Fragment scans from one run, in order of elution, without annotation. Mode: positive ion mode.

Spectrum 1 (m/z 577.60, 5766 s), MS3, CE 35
265.3755(355) 321.2812(999)

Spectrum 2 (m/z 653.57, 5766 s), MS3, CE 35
299.3569(420) 629.4383(999)

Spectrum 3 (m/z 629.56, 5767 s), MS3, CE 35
342.2693(999)

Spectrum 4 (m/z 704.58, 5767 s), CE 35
563.7571(35) 626.6055(37) 685.4211(999) 686.3915(140)

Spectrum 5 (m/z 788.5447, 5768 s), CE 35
603.5745(999)

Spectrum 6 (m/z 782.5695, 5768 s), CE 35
262.2485(999) 262.9354(129) 349.0072(75) 452.1933(89) 478.3751(153)
496.4079(728) 500.8356(67) 504.8522(242) 518.1164(140) 526.5883(198)
527.2718(289) 544.3743(227) 572.5586(185) 599.6647(114) 697.6167(345)
704.7409(77) 745.3140(86) 746.6058(252)

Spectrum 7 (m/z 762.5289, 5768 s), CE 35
295.3698(20) 373.1360(29) 505.9033(29) 563.4353(22) 577.5889(999)
588.3251(43) 590.7350(26) 644.5376(25) 645.2308(25) 709.5407(20)
717.3713(26) 744.5186(137) 745.4387(105) 746.7266(27)

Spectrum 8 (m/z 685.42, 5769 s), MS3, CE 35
264.3578(195) 469.4745(67) 502.5488(999) 516.4709(72) 626.4406(863)

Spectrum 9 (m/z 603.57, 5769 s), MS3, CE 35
176.4969(83) 203.0508(65) 229.1638(190) 247.2430(262) 249.2415(46)
255.2314(70) 263.2923(94) 265.2947(999) 266.3453(41) 283.4534(169)
319.3112(303) 321.5052(375) 339.0092(130) 341.3538(267) 511.7407(222)
529.5878(575) 531.7346(52) 549.4445(82)

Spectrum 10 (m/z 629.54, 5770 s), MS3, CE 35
202.8940(506) 237.5452(326) 267.1264(999) 269.2390(759) 275.1338(289)
289.2713(497) 304.2926(380) 327.5498(243) 339.6625(299) 341.4279(560)
342.4451(244) 345.7106(487) 481.9766(188) 509.1220(352) 588.9493(172)

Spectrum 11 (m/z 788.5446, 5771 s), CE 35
603.5228(999)

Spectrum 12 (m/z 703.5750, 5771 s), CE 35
346.2297(21) 410.3459(29) 563.5537(87) 626.4964(183) 627.3214(44)
685.4796(999) 686.5939(444)

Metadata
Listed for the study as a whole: food metagenome, blank sample
Mass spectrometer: LTQ-FT (Thermo Fisher Scientific)
Sample: organism: food metagenome; food: Bread
Data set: Untargeted metabolome analysis of foods using LC-MS (1)
